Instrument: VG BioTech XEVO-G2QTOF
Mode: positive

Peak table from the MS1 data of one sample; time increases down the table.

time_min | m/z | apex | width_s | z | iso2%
7.35 | 137.987 | 2.7e2 | 4 | - | -
7.35 | 110.521 | 2.9e2 | 1 | - | -
7.36 | 176.973 | 2.7e2 | 4 | - | -
7.36 | 111.521 | 4.6e2 | 1 | - | -
7.36 | 159.963 | 3.3e2 | 2 | - | -
7.36 | 182.987 | 4.7e2 | 1 | - | -
7.36 | 111.983 | 2.7e2 | 1 | - | -
7.37 | 139.989 | 3.3e2 | 2 | - | -
7.37 | 214.088 | 5.4e2 | 1 | - | -
7.39 | 169.977 | 3.6e2 | 1 | - | -
7.39 | 184.987 | 5.9e2 | 2 | - | -
7.39 | 113.963 | 3.4e2 | 4 | - | -
7.39 | 223.990 | 3.2e2 | 1 | - | -
7.39 | 137.989 | 3.2e2 | 1 | - | -
7.39 | 171.147 | 3.0e2 | 1 | - | -
7.40 | 113.016 | 3.2e2 | 1 | - | -
7.40 | 130.009 | 3.5e2 | 1 | - | -
7.41 | 137.987 | 3.5e2 | 2 | - | -
7.42 | 182.985 | 5.7e2 | 5 | - | -
7.42 | 141.960 | 4.9e2 | 2 | - | -
7.42 | 199.988 | 5.3e2 | 3 | - | -
7.42 | 111.522 | 3.9e2 | 2 | - | -
7.43 | 171.991 | 3.2e2 | 2 | - | -
7.43 | 159.964 | 2.7e2 | 1 | - | -
7.43 | 158.006 | 3.0e2 | 1 | - | -
7.43 | 141.958 | 3.6e2 | 1 | - | -
7.43 | 159.961 | 3.0e2 | 0 | - | -
7.44 | 169.978 | 3.4e2 | 1 | - | -
7.44 | 156.967 | 3.1e2 | 1 | - | -
7.45 | 128.950 | 4.2e2 | 3 | - | -
7.45 | 171.995 | 2.9e2 | 1 | - | -
7.45 | 110.520 | 3.8e2 | 1 | - | -
7.45 | 159.969 | 3.3e2 | 1 | - | -
7.46 | 111.521 | 3.8e2 | 1 | - | -
7.46 | 158.004 | 3.5e2 | 2 | - | -
7.46 | 184.989 | 4.1e2 | 1 | - | -
7.47 | 199.992 | 4.5e2 | 1 | - | -
7.47 | 171.150 | 3.0e2 | 1 | - | -
7.47 | 288.286 | 3.2e2 | 1 | - | -
7.47 | 169.974 | 2.9e2 | 1 | - | -
7.48 | 113.962 | 3.3e2 | 2 | - | -
7.48 | 182.985 | 4.8e2 | 1 | - | -
7.48 | 159.965 | 2.8e2 | 2 | - | -
7.48 | 258.888 | 2.8e2 | 1 | - | -
7.48 | 113.017 | 2.7e2 | 1 | - | -
7.48 | 288.292 | 4.6e2 | 3 | - | -
7.49 | 184.986 | 5.1e2 | 2 | - | -
7.49 | 137.990 | 3.4e2 | 1 | - | -
7.50 | 159.961 | 2.6e2 | 2 | - | -
7.50 | 199.991 | 3.2e2 | 1 | - | -
7.50 | 113.964 | 2.7e2 | 3 | - | -
7.51 | 110.521 | 5.2e2 | 1 | - | -
7.51 | 154.991 | 3.0e2 | 1 | - | -
7.51 | 130.006 | 2.6e2 | 0 | - | -
7.52 | 137.988 | 3.3e2 | 2 | - | -
7.52 | 199.988 | 5.7e2 | 5 | - | -
7.52 | 171.148 | 3.4e2 | 2 | - | -
7.53 | 111.521 | 4.4e2 | 1 | - | -
7.53 | 113.964 | 3.3e2 | 1 | - | -
7.54 | 128.951 | 4.0e2 | 3 | - | -
7.54 | 171.994 | 3.3e2 | 1 | - | -
7.54 | 156.964 | 2.6e2 | 1 | - | -
7.54 | 141.959 | 4.8e2 | 1 | - | -
7.54 | 130.007 | 4.1e2 | 1 | - | -
7.55 | 186.981 | 2.9e2 | 3 | - | -
7.55 | 169.978 | 4.0e2 | 1 | - | -
7.55 | 154.993 | 3.9e2 | 1 | - | -
7.55 | 184.982 | 3.3e2 | 2 | - | -
7.55 | 110.520 | 2.9e2 | 1 | - | -
7.55 | 156.966 | 3.1e2 | 1 | - | -
7.56 | 139.988 | 2.9e2 | 2 | - | -
7.56 | 184.989 | 3.0e2 | 1 | - | -
7.56 | 171.989 | 2.7e2 | 1 | - | -
7.56 | 171.993 | 3.1e2 | 2 | - | -
7.56 | 128.948 | 2.6e2 | 1 | - | -
7.57 | 110.521 | 3.1e2 | 1 | - | -
7.58 | 214.255 | 3.9e2 | 1 | - | -
7.58 | 199.992 | 4.5e2 | 1 | - | -
7.59 | 137.987 | 2.8e2 | 1 | - | -
7.59 | 199.987 | 3.8e2 | 1 | 1 | -
7.59 | 154.990 | 4.6e2 | 2 | - | -
7.59 | 159.965 | 3.1e2 | 2 | - | -
7.59 | 113.016 | 2.6e2 | 2 | - | -
7.59 | 111.522 | 4.3e2 | 3 | - | -
7.60 | 169.976 | 3.9e2 | 2 | - | -
7.60 | 110.522 | 2.9e2 | 1 | - | -
7.60 | 128.949 | 3.8e2 | 1 | - | -
7.61 | 171.149 | 3.7e2 | 1 | - | -
7.61 | 113.967 | 3.2e2 | 0 | - | -
7.61 | 171.992 | 3.2e2 | 1 | - | -
7.62 | 182.982 | 5.0e2 | 1 | - | -
7.62 | 169.980 | 2.8e2 | 1 | - | -
7.62 | 141.959 | 5.5e2 | 1 | - | -
7.62 | 184.982 | 3.9e2 | 1 | - | -
7.63 | 171.997 | 2.9e2 | 1 | - | -
7.63 | 110.522 | 3.5e2 | 2 | - | -
7.63 | 139.988 | 3.0e2 | 1 | - | -
7.64 | 199.987 | 3.6e2 | 2 | - | -
7.64 | 156.990 | 2.6e2 | 1 | - | -
7.64 | 111.524 | 2.9e2 | 1 | - | -
7.66 | 228.267 | 2.8e2 | 1 | 1 | -
7.66 | 171.994 | 3.5e2 | 2 | - | -
7.66 | 159.962 | 2.9e2 | 2 | - | -
7.67 | 137.988 | 2.7e2 | 1 | - | -
7.68 | 111.521 | 5.2e2 | 2 | - | -
7.68 | 154.990 | 5.0e2 | 5 | - | -
7.68 | 199.990 | 3.9e2 | 1 | - | -
7.68 | 182.964 | 2.8e2 | 1 | - | -
7.68 | 113.963 | 3.8e2 | 1 | - | -
7.68 | 169.979 | 3.2e2 | 4 | - | -
7.68 | 169.975 | 2.9e2 | 2 | - | -
7.69 | 110.520 | 2.9e2 | 2 | - | -
7.69 | 199.986 | 3.4e2 | 2 | - | -
7.69 | 199.983 | 2.8e2 | 1 | - | -
7.70 | 279.091 | 2.6e2 | 1 | - | -
7.70 | 154.993 | 3.0e2 | 1 | - | -
7.71 | 128.954 | 3.0e2 | 1 | - | -
7.71 | 154.990 | 4.7e2 | 3 | - | -
7.71 | 159.965 | 2.9e2 | 3 | - | -
7.72 | 171.991 | 3.5e2 | 1 | - | -
7.72 | 169.976 | 3.2e2 | 2 | - | -
7.72 | 171.994 | 3.1e2 | 2 | - | -
7.72 | 128.951 | 5.5e2 | 2 | - | -
7.72 | 182.989 | 4.3e2 | 2 | - | -
7.72 | 171.149 | 2.7e2 | 1 | - | -
7.73 | 171.991 | 3.7e2 | 1 | - | -
7.74 | 169.979 | 4.4e2 | 1 | - | -
7.74 | 139.986 | 2.9e2 | 1 | - | -
7.74 | 137.986 | 2.8e2 | 1 | - | -
7.75 | 111.522 | 4.4e2 | 5 | - | -
7.75 | 110.519 | 3.7e2 | 1 | - | -
7.75 | 156.966 | 2.7e2 | 1 | - | -
7.76 | 229.104 | 2.6e2 | 1 | - | -
7.76 | 245.079 | 3.1e2 | 1 | - | -
7.77 | 199.988 | 4.5e2 | 4 | - | -
7.77 | 113.017 | 4.0e2 | 1 | - | -
7.78 | 156.965 | 2.8e2 | 1 | - | -
7.78 | 139.989 | 3.2e2 | 2 | - | -
7.78 | 150.026 | 2.7e2 | 1 | - | -
7.78 | 158.004 | 2.9e2 | 2 | - | -
7.79 | 171.151 | 3.4e2 | 1 | - | -
7.79 | 169.976 | 3.0e2 | 3 | - | -
7.79 | 171.994 | 3.2e2 | 2 | - | -
7.79 | 110.522 | 3.1e2 | 1 | - | -
7.79 | 159.970 | 3.0e2 | 1 | - | -
7.79 | 154.992 | 3.2e2 | 1 | - | -
7.80 | 158.000 | 2.7e2 | 1 | - | -
7.80 | 186.981 | 2.7e2 | 3 | - | -
7.80 | 156.968 | 2.6e2 | 2 | - | -
7.80 | 199.990 | 4.5e2 | 2 | - | -
7.81 | 113.017 | 4.8e2 | 1 | - | -
7.81 | 169.979 | 3.4e2 | 1 | - | -
7.81 | 182.987 | 5.4e2 | 1 | - | -
7.81 | 154.991 | 3.9e2 | 1 | - | -
7.82 | 141.985 | 2.8e2 | 1 | - | -
7.82 | 182.984 | 6.0e2 | 2 | 1 | -
7.82 | 159.965 | 2.7e2 | 3 | - | -
7.83 | 137.988 | 2.8e2 | 3 | - | -
7.83 | 158.005 | 3.4e2 | 2 | - | -
7.83 | 171.993 | 3.3e2 | 3 | - | -
7.83 | 113.016 | 3.3e2 | 1 | - | -
7.83 | 149.021 | 3.3e2 | 1 | - | -
7.84 | 149.023 | 2.6e2 | 1 | - | -
7.84 | 141.959 | 5.4e2 | 3 | - | -
7.84 | 158.002 | 3.6e2 | 1 | - | -
7.84 | 169.976 | 3.3e2 | 3 | - | -
7.85 | 137.989 | 2.9e2 | 2 | - | -
7.86 | 111.524 | 3.4e2 | 1 | - | -
7.86 | 159.966 | 3.1e2 | 4 | - | -
7.87 | 139.986 | 2.6e2 | 1 | - | -
7.87 | 113.964 | 2.6e2 | 2 | - | -
7.87 | 169.979 | 3.5e2 | 1 | - | -
7.88 | 158.002 | 4.5e2 | 2 | - | -
7.88 | 111.521 | 4.1e2 | 1 | - | -
7.89 | 199.989 | 4.4e2 | 7 | - | -
7.89 | 137.987 | 4.1e2 | 2 | - | -
7.89 | 186.982 | 2.6e2 | 3 | - | -
7.90 | 110.522 | 4.0e2 | 2 | - | -
7.90 | 113.015 | 3.2e2 | 0 | - | -
7.90 | 171.147 | 3.0e2 | 2 | - | -
7.91 | 113.018 | 3.0e2 | 1 | - | -
7.91 | 184.986 | 5.8e2 | 7 | - | -
7.92 | 169.975 | 3.3e2 | 1 | - | -
7.93 | 169.978 | 3.3e2 | 3 | - | -
7.93 | 159.965 | 2.7e2 | 1 | - | -
7.93 | 282.908 | 2.6e2 | 1 | - | -
7.93 | 111.522 | 4.8e2 | 1 | - | -
7.94 | 130.006 | 2.7e2 | 1 | - | -
7.94 | 154.991 | 5.2e2 | 3 | - | -
7.94 | 182.988 | 4.6e2 | 2 | - | -
7.95 | 128.952 | 4.3e2 | 2 | 1 | -
7.95 | 171.151 | 2.8e2 | 1 | - | -
7.95 | 112.519 | 2.6e2 | 1 | - | -
7.95 | 184.983 | 5.2e2 | 1 | 1 | 39
7.95 | 156.966 | 3.5e2 | 1 | - | -
7.96 | 139.988 | 3.4e2 | 1 | - | -
7.96 | 171.147 | 2.7e2 | 1 | - | -
7.96 | 158.002 | 3.0e2 | 1 | - | -
7.96 | 171.993 | 2.9e2 | 2 | - | -
7.96 | 159.965 | 3.4e2 | 1 | - | -
